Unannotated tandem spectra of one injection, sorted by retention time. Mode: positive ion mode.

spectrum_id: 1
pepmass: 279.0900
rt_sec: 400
mz: [123.0242, 139.0381, 148.9574, 167.1740, 177.0839, 181.0038, 193.1034, 195.1657, 201.1667, 205.0114, 215.1902, 219.0747, 221.0754, 223.1543, 233.1460, 235.0997, 237.2435, 243.1434, 247.1671, 260.2826, 261.1727]
intensity: [5, 4, 9, 4, 4, 4, 6, 3, 4, 37, 3, 10, 16, 4, 11, 3, 7, 15, 9, 5, 100]

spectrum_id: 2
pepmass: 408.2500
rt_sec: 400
mz: [292.2536, 308.2451, 332.2845, 360.2733, 361.2952, 390.3236, 391.2911]
intensity: [100, 8, 25, 12, 7, 8, 6]

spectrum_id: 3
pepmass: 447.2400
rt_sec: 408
mz: [105.0695, 121.0663, 123.0804, 148.1016, 181.0229, 195.0987, 220.1913, 229.2883, 255.1569, 289.1036, 360.2250, 402.2379]
intensity: [14, 4, 6, 3, 100, 6, 4, 3, 5, 100, 5, 32]

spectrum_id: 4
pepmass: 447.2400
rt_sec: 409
mz: [171.1690, 181.1224, 276.9061, 289.1233, 307.3593, 344.4017, 345.3266, 360.3350, 373.2030, 374.2186, 383.3517, 386.2708, 387.2397, 388.3223, 389.3048, 400.2429, 401.3639, 402.3197, 403.2300, 411.1988, 412.3639, 415.2749, 428.4181, 429.3857, 430.3653, 431.1581]
intensity: [3, 4, 5, 43, 4, 5, 12, 7, 5, 4, 4, 3, 12, 28, 17, 3, 6, 19, 5, 9, 3, 15, 5, 43, 18, 100]

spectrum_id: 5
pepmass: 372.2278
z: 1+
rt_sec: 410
mz: [240.2558, 260.2646, 270.3041, 288.2193, 289.1360, 309.3525, 316.2587, 327.2495, 337.2806, 340.3378, 354.2472, 355.2354, 356.1376]
intensity: [3, 5, 4, 100, 14, 3, 3, 21, 8, 13, 44, 88, 27]

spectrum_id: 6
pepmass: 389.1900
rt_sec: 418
mz: [105.0522, 106.0440, 107.0493, 119.0711, 127.0015, 128.0733, 129.0464, 235.1491, 247.1490, 263.1954, 264.1422, 265.1717, 266.1795, 267.1401, 281.1810, 282.1038, 283.1399, 329.2884, 333.2289, 357.2169, 371.2909, 372.3313]
intensity: [57, 35, 7, 3, 10, 5, 4, 5, 4, 6, 10, 14, 6, 9, 7, 28, 37, 5, 100, 6, 27, 8]

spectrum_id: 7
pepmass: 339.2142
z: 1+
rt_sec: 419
mz: [251.1996, 253.0830, 263.1520, 279.2598, 281.1974, 293.2642, 303.2458, 307.1898, 309.2549, 321.2318]
intensity: [3, 3, 100, 4, 3, 5, 4, 6, 12, 24]

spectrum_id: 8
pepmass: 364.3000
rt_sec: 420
mz: [99.1014, 100.1127, 123.0984, 157.1208, 247.2545, 248.2074, 262.1197, 275.1686, 276.3354, 277.2827, 280.2252, 281.1646, 291.2307, 304.2574, 305.2256, 306.3133, 307.2522, 308.2715, 318.2882, 319.3582, 321.2044, 328.1007, 329.1999, 332.2397, 333.2363, 336.3424, 346.2516, 347.2492]
intensity: [6, 7, 7, 11, 11, 18, 6, 6, 6, 15, 16, 7, 5, 12, 6, 18, 8, 12, 18, 13, 7, 12, 29, 12, 12, 14, 100, 63]

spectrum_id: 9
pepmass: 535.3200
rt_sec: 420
mz: [163.0717, 195.0980, 233.1500, 265.1761, 271.1505, 277.1760, 309.2021]
intensity: [5, 41, 12, 5, 13, 17, 100]

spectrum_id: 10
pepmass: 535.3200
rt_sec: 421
mz: [195.1797, 233.2493, 271.2156, 277.2840, 309.2464, 376.3627, 387.3953, 405.4174, 444.5139, 459.4497, 471.4500, 475.3758, 477.3725, 500.4182, 503.3773, 517.3173, 518.3693, 519.2449, 526.7616]
intensity: [4, 3, 8, 4, 57, 4, 3, 4, 5, 3, 5, 5, 12, 4, 100, 22, 13, 4, 3]

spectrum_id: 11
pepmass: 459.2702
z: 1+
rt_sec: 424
mz: [223.1665, 245.2197, 255.1580, 269.1384, 277.2375, 309.2683, 319.1819, 321.2042, 327.1908, 329.2739, 369.1762, 373.2734, 383.2962, 385.3487, 387.4007, 398.6967, 399.4041, 400.3435, 401.3964, 403.1717, 423.3377, 424.4218, 425.4279, 427.3151, 440.3897, 441.3030, 442.3572, 450.7241]
intensity: [9, 12, 9, 10, 34, 18, 9, 33, 10, 20, 10, 14, 17, 19, 10, 11, 15, 9, 20, 10, 23, 12, 9, 57, 16, 100, 34, 9]

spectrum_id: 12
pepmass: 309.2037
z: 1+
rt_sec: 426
mz: [123.1543, 137.1427, 181.1606, 195.1420, 205.2005, 209.2517, 225.2318, 237.2376, 239.2072, 245.2307, 249.2690, 251.2682, 253.2815, 263.3211, 265.2741, 267.2507, 273.2271, 277.2480, 291.2456, 292.1936]
intensity: [7, 4, 4, 5, 4, 4, 6, 4, 17, 4, 7, 14, 5, 12, 6, 9, 12, 44, 100, 14]

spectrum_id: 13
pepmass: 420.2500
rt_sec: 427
mz: [101.0595, 111.0439, 112.0470, 129.0543, 130.0575, 131.0582, 143.1174, 147.0649, 183.1013, 184.1043, 185.1063, 201.1114, 202.1148, 203.1165, 220.1325, 255.1599, 257.1644, 313.1538, 330.1613, 331.1639, 403.2213]
intensity: [6, 24, 8, 27, 15, 9, 4, 6, 14, 13, 8, 75, 66, 62, 10, 5, 7, 6, 8, 25, 100]

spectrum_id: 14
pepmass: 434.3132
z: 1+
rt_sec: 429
mz: [97.0643, 98.9840, 99.0439, 105.0697, 106.0728, 113.0597, 115.0751, 121.0647, 122.0678, 143.0697, 292.2017, 374.2400, 376.2587, 392.2532, 406.3308, 434.3120]
intensity: [5, 16, 9, 24, 16, 5, 39, 10, 4, 12, 38, 5, 100, 4, 3, 44]

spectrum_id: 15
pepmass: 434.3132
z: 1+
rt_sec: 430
mz: [123.0921, 143.0533, 283.2832, 292.2377, 322.0460, 350.2596, 371.3626, 374.3741, 376.3116, 377.3723, 383.3232, 388.2826, 389.2521, 392.2864, 399.2941, 402.3219, 403.4153, 406.4886, 416.1943, 417.2935]
intensity: [3, 3, 3, 22, 5, 5, 7, 7, 100, 4, 3, 31, 89, 49, 8, 6, 4, 5, 40, 24]

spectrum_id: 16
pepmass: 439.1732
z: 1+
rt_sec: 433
mz: [209.1510, 235.1475, 239.1975, 267.0920, 279.1351, 281.0863, 293.2756, 303.1631, 304.2208, 307.1869, 309.1693, 321.2771, 325.0507, 337.1357, 338.0214, 351.2304, 365.2759, 367.1927, 379.0519, 381.2342, 393.2830, 394.4403, 395.2529, 403.2809, 407.3101, 420.3833, 421.2646, 422.3198]
intensity: [6, 9, 7, 7, 6, 6, 6, 6, 7, 12, 12, 8, 8, 8, 6, 13, 7, 7, 23, 36, 22, 8, 8, 8, 18, 6, 100, 21]

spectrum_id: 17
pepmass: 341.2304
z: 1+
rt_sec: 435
mz: [239.1254, 240.0970, 253.2835, 277.1747, 281.2318, 295.2073, 305.2316, 309.1840, 323.1863]
intensity: [5, 4, 8, 11, 4, 5, 11, 100, 30]

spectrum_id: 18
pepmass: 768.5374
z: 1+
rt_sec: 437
mz: [279.2295, 368.4544, 376.4004, 448.5028, 522.4113, 524.4036, 538.5035, 553.6677, 573.5270, 623.4277, 627.8043, 638.5212, 640.4576, 648.6427, 668.7078, 681.6172, 683.4482, 694.6886, 697.6447, 705.2803, 708.7928, 709.4025, 710.4277, 721.5044, 733.6473, 737.0184, 750.5067, 751.4688]
intensity: [18, 27, 24, 26, 19, 21, 21, 18, 18, 19, 18, 41, 19, 35, 22, 27, 41, 21, 18, 34, 34, 28, 49, 19, 85, 27, 68, 100]

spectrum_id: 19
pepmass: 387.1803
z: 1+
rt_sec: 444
mz: [97.0314, 105.0695, 119.0533, 127.0090, 137.0401, 145.0010, 187.0942, 233.0813, 241.1546, 245.0880, 263.0791, 265.1167, 281.1173, 369.2099]
intensity: [4, 100, 8, 19, 3, 5, 4, 7, 3, 6, 26, 15, 68, 6]

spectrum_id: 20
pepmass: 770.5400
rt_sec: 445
mz: [171.2201, 395.3331, 442.3409, 463.5009, 517.4075, 557.6069, 570.4305, 608.3732, 629.7189, 639.3082, 669.4192, 679.5066, 696.3149, 698.3074, 707.3708, 710.4647, 712.5751, 717.9854, 726.6454, 734.5330, 735.6901, 738.2903, 739.0409, 740.2804, 752.5901, 753.5466, 762.3099, 770.5297]
intensity: [35, 46, 14, 16, 14, 25, 22, 20, 18, 14, 17, 14, 20, 14, 15, 21, 13, 37, 20, 28, 29, 16, 18, 17, 85, 68, 29, 100]

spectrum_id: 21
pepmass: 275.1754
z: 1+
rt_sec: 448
mz: [189.1254, 191.0958, 215.1927, 217.2737, 219.1593, 229.2761, 231.2442, 233.1546, 243.1840, 247.2039, 257.1978, 258.1568]
intensity: [5, 4, 8, 5, 100, 10, 3, 9, 5, 9, 38, 6]

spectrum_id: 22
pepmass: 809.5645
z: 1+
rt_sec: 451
mz: [342.2572, 376.3866, 379.1254, 391.2086, 434.3272, 501.3952, 565.4100, 567.3572, 599.3164, 609.3953, 665.4962, 679.5702, 694.5385, 715.5803, 719.5221, 721.3719, 724.3953, 746.3107, 747.5073, 749.3744, 751.5703, 756.4774, 774.5800, 777.5253, 779.9771, 780.6117, 791.5231, 792.7672]
intensity: [14, 24, 12, 15, 100, 15, 26, 12, 17, 12, 14, 43, 12, 11, 15, 24, 12, 12, 17, 35, 27, 12, 20, 39, 16, 14, 83, 14]

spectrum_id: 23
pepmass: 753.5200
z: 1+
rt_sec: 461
mz: [95.9213, 117.1575, 131.0282, 164.9197, 223.9920, 247.8132, 252.9000, 265.2197, 276.2263, 302.1728, 320.9433, 376.2582, 377.2619, 378.2645, 485.8362, 492.1143, 576.9855]
intensity: [4, 3, 4, 4, 3, 4, 4, 3, 4, 7, 4, 64, 100, 58, 4, 4, 4]

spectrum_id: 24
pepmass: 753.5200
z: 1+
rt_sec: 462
mz: [376.2924, 377.3152, 378.3070]
intensity: [58, 100, 59]

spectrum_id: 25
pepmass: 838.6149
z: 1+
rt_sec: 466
mz: [385.4451, 572.3788, 587.5471, 631.7516, 653.6680, 708.3981, 727.3324, 738.0101, 744.7357, 751.8263, 765.6429, 778.2444, 795.5430, 796.4128, 798.5244, 800.7074, 803.6023, 820.9388, 821.7056, 830.0970]
intensity: [3, 3, 3, 5, 100, 3, 4, 4, 3, 3, 6, 4, 5, 3, 4, 4, 6, 14, 4, 4]

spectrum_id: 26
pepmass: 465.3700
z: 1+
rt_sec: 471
mz: [263.3273, 279.1542, 294.1291, 307.1837, 335.2322, 353.3169, 376.3275, 377.2848, 378.3214, 401.3099, 402.3157, 405.3694, 407.2812, 419.3310, 421.3130, 433.1270, 446.4366, 447.3696, 448.4035, 463.3325]
intensity: [3, 5, 3, 5, 10, 3, 59, 95, 100, 3, 4, 18, 5, 5, 7, 15, 3, 33, 5, 7]

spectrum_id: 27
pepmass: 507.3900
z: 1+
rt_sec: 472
mz: [132.1049, 376.2617, 377.3073, 395.3155, 419.2238, 420.4101, 447.2233, 475.2566, 489.2809, 490.3340]
intensity: [100, 19, 4, 4, 4, 4, 7, 4, 20, 5]

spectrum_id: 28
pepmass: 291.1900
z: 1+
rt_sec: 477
mz: [149.0303, 163.2081, 169.1917, 183.2185, 189.1618, 203.1218, 207.1827, 209.1549, 217.1984, 218.1506, 219.1089, 231.1948, 233.1908, 235.1766, 245.3110, 249.2885, 255.2431, 259.2240, 262.2672, 263.2919, 273.2279, 274.1983, 275.2478]
intensity: [13, 5, 9, 3, 4, 6, 5, 57, 6, 6, 7, 25, 15, 11, 20, 8, 11, 7, 4, 11, 100, 56, 7]

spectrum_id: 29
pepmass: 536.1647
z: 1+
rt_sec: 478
mz: [149.0445, 167.0550, 221.0836, 223.0628, 225.0423, 239.0941, 281.0504, 299.0610, 326.9647, 341.0170, 344.9753, 359.0276, 415.0355]
intensity: [52, 18, 10, 9, 4, 6, 57, 100, 5, 8, 26, 16, 36]

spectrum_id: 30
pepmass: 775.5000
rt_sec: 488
mz: [398.2399, 399.2434, 400.2462]
intensity: [58, 100, 58]

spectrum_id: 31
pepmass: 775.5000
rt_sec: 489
mz: [398.2990, 399.2802, 400.2886]
intensity: [56, 100, 59]

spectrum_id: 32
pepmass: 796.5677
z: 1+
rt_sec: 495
mz: [267.1430, 381.2943, 398.4045, 421.4524, 440.3972, 463.4281, 605.7065, 607.6472, 648.6344, 654.4291, 655.9161, 672.5590, 695.6465, 699.3594, 706.3669, 708.4690, 709.5883, 721.4476, 736.5750, 738.3182, 742.5402, 753.1102, 761.5967, 764.2024, 765.0902, 778.4065, 779.5945, 787.8920]
intensity: [16, 16, 27, 34, 23, 17, 18, 21, 19, 16, 23, 18, 32, 16, 16, 23, 16, 16, 21, 28, 26, 22, 33, 45, 37, 100, 30, 16]

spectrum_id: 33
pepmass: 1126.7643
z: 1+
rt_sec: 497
mz: [290.1327, 336.9077, 487.1206, 525.1238, 593.4246, 620.8992, 717.6962, 721.6876, 741.7686, 822.5968, 886.8217, 984.9507, 1034.6901, 1039.4507, 1052.4425, 1070.6230, 1095.3585, 1108.7903]
intensity: [23, 19, 16, 13, 22, 5, 27, 9, 31, 28, 15, 40, 15, 21, 25, 40, 100, 27]

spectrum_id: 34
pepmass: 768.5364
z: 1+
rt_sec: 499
mz: [235.2061, 307.1279, 331.2859, 391.4787, 467.4617, 491.5441, 570.4572, 576.3130, 577.6298, 583.4028, 610.3873, 628.4985, 638.5845, 659.9401, 665.5568, 670.7236, 692.5659, 697.7640, 708.8605, 710.6571, 725.3467, 732.8691, 733.8192, 737.4603, 739.8079, 750.4517, 751.6360, 764.2333]
intensity: [11, 11, 14, 11, 51, 13, 17, 12, 25, 45, 11, 22, 13, 27, 13, 10, 14, 22, 19, 45, 13, 25, 55, 11, 25, 26, 100, 29]

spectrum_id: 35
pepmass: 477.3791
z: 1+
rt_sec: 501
mz: [102.1107, 209.0813, 364.4019, 376.3168, 459.2373, 460.2842]
intensity: [100, 11, 4, 24, 7, 4]

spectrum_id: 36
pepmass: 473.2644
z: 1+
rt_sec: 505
mz: [102.1340, 103.0479, 209.1189, 221.1910, 253.1940, 255.1741, 265.2189, 267.2007, 299.1950, 325.1975, 371.2961, 373.3997, 383.2233, 397.2821, 399.3755, 409.2029, 411.4534, 413.1992, 415.2898, 425.3858, 427.2093, 437.3507, 438.2846, 441.2622, 445.3310, 454.4101, 455.3555, 456.3529]
intensity: [10, 9, 9, 13, 30, 9, 34, 14, 9, 8, 9, 12, 8, 21, 17, 9, 11, 17, 34, 21, 19, 27, 11, 79, 10, 34, 100, 56]

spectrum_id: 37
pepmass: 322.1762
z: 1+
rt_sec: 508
mz: [181.1154, 182.1811, 207.1793, 208.8179, 221.2533, 226.2512, 234.2402, 237.2038, 239.1322, 248.1847, 249.0879, 250.2796, 261.0397, 262.2452, 263.2756, 264.1902, 266.2336, 276.2591, 277.0849, 280.3464, 286.2462, 287.2587, 290.2658, 292.1918, 299.8682, 303.2297, 304.3002, 305.2801]
intensity: [4, 5, 4, 4, 4, 4, 5, 4, 4, 6, 4, 15, 9, 9, 5, 11, 40, 10, 5, 9, 5, 12, 55, 10, 4, 19, 100, 29]

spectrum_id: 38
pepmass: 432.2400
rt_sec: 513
mz: [210.9826, 267.1780, 318.9857, 320.9580, 321.9801, 322.9355, 343.1660, 344.2128, 347.1134, 369.3280, 372.2449, 374.3697, 381.2972, 387.2517, 396.3878, 397.3360, 400.2036, 414.2845, 415.2903]
intensity: [6, 5, 9, 31, 7, 29, 3, 10, 3, 6, 3, 15, 3, 30, 4, 9, 5, 28, 100]

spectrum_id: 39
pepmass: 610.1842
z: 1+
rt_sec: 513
mz: [149.0446, 167.0550, 221.0837, 239.0943, 266.9983, 281.0506, 285.0090, 299.0611, 344.9757, 355.0691, 400.9839, 415.0354, 418.9944]
intensity: [17, 6, 26, 17, 3, 14, 32, 24, 6, 100, 11, 10, 8]

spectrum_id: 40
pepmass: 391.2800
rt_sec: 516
mz: [149.0428, 167.1226, 185.1747, 209.1921, 251.2974, 261.2438, 277.3218, 279.2310, 289.3208, 293.3246, 307.3181, 308.3161, 309.3086, 315.3844, 316.3653, 317.3267, 319.3238, 331.2621, 333.3119, 334.4059, 335.3061, 345.3932, 347.3087, 349.3156, 355.3521, 359.2465, 373.3383, 374.3271]
intensity: [93, 17, 4, 4, 5, 19, 5, 100, 10, 8, 16, 5, 5, 9, 28, 6, 4, 12, 11, 4, 6, 12, 4, 6, 12, 16, 91, 11]

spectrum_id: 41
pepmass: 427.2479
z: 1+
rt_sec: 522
mz: [101.0594, 111.0436, 119.0488, 123.0412, 129.0543, 165.0881, 168.1378, 169.0489, 185.1167, 193.0493, 202.1063, 203.1270, 295.1512, 307.1834, 335.1812, 342.1580, 343.1597, 353.1938, 359.0749, 409.2065, 410.2192]
intensity: [3, 9, 5, 6, 6, 4, 4, 4, 5, 7, 4, 5, 4, 5, 5, 4, 13, 4, 3, 5, 100]

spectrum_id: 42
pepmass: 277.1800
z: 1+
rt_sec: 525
mz: [93.0698, 95.0855, 109.1010, 113.0959, 121.0281, 121.1012, 123.0802, 135.0801, 137.0958, 149.0227, 149.0594, 161.0955, 175.1115, 177.0904, 189.0901, 189.1270, 201.1268, 215.1425, 217.1208, 217.1581, 221.1165, 233.1502, 235.1691, 245.1167, 245.1512, 247.1656, 259.1686, 259.2043]
intensity: [12, 9, 68, 4, 10, 5, 5, 17, 15, 6, 100, 5, 4, 5, 4, 17, 11, 12, 5, 24, 5, 8, 5, 15, 4, 4, 17, 5]

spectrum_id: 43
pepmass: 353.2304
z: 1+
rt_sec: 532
mz: [109.1012, 151.1479, 233.1497, 277.1765, 309.2027, 321.2030, 353.2290]
intensity: [1, 1, 1, 10, 5, 17, 100]

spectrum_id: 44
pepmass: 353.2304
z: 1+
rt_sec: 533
mz: [123.0946, 171.1284, 195.1968, 197.1262, 222.8213, 231.1150, 235.0959, 237.1156, 251.1834, 265.2577, 269.1761, 277.1086, 279.1879, 289.2914, 291.2827, 293.1358, 295.1783, 307.2209, 311.2242, 317.2589, 321.2238, 335.2512, 353.2308]
intensity: [3, 4, 3, 2, 2, 2, 2, 3, 3, 6, 5, 5, 4, 2, 3, 8, 6, 13, 2, 7, 11, 53, 100]

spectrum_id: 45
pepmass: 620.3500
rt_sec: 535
mz: [101.0595, 111.0438, 112.0472, 129.0543, 130.0576, 147.0647, 183.1010, 184.1043, 185.1063, 201.1114, 202.1148, 203.1165, 255.1582, 256.1618, 257.1640, 312.1513, 313.1539, 329.1586, 330.1619, 331.1642, 384.2086, 385.2111, 401.2161, 402.2190, 403.2214, 513.2584, 531.2682, 603.3255]
intensity: [6, 25, 8, 36, 12, 7, 30, 17, 7, 100, 61, 29, 12, 12, 7, 5, 5, 13, 17, 17, 6, 9, 17, 30, 46, 7, 10, 26]

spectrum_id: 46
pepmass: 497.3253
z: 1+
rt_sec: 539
mz: [116.1065, 121.0622, 123.0407, 123.0802, 147.9082, 191.1518, 195.0986, 256.2180, 279.1598, 289.8767, 325.1653, 410.2194, 436.0121, 465.9222, 480.1744]
intensity: [11, 6, 14, 11, 5, 5, 10, 5, 7, 5, 6, 100, 6, 5, 8]

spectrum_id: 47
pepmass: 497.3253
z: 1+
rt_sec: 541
mz: [237.2458, 253.2751, 267.2029, 283.2299, 295.2560, 309.3437, 311.2332, 323.2028, 325.2459, 365.3398, 367.2054, 379.3139, 395.3495, 409.4134, 410.2710, 421.4025, 423.4547, 437.2074, 438.2508, 439.3763, 452.4158, 461.2167, 462.4735, 465.3174, 479.3535, 480.3546, 481.1638, 488.5666]
intensity: [6, 6, 7, 5, 8, 11, 5, 6, 4, 6, 11, 5, 9, 9, 100, 9, 7, 33, 6, 17, 8, 10, 5, 21, 59, 12, 4, 8]

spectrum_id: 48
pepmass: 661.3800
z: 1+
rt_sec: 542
mz: [171.1755, 197.1964, 325.2148, 365.3161, 417.3333, 530.3373, 531.4731, 547.4050, 549.5395, 559.0587, 571.4244, 573.4452, 576.1671, 585.5808, 587.4709, 597.3505, 598.3098, 601.3795, 602.5676, 603.4245, 617.2206, 619.0085, 625.5433, 629.5233, 632.5740, 643.3932, 644.5606, 652.9434]
intensity: [15, 6, 8, 7, 10, 9, 12, 6, 8, 6, 11, 6, 9, 6, 16, 9, 6, 32, 28, 21, 6, 9, 8, 25, 9, 61, 55, 100]

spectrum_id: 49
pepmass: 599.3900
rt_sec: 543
mz: [184.0712, 202.1718, 216.1373, 298.2161, 302.2040, 345.2538, 385.3028, 385.9202, 416.2553, 424.4379, 467.4084, 522.3820, 538.4155, 539.4583, 541.4725, 543.1315, 567.4693, 581.3552, 582.4501, 599.3862]
intensity: [4, 3, 49, 100, 23, 3, 86, 3, 44, 4, 71, 5, 5, 5, 3, 4, 4, 9, 4, 29]

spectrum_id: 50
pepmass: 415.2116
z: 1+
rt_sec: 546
mz: [119.0670, 126.9631, 133.1100, 247.1743, 277.0879, 295.0763, 299.2200, 355.1953, 397.2982]
intensity: [100, 6, 6, 5, 7, 32, 4, 3, 12]

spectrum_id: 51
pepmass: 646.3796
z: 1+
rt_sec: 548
mz: [201.1432, 401.2895, 529.3661, 583.4321, 601.4031, 602.1238, 628.3420]
intensity: [6, 13, 22, 5, 100, 5, 3]

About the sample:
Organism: Homo sapiens
MS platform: LTQ Orbitrap Velos
Time: 0 h
Method: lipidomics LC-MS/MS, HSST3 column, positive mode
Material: primary lung fibroblasts
Treatment: icMERS-CoV infection
Dataset: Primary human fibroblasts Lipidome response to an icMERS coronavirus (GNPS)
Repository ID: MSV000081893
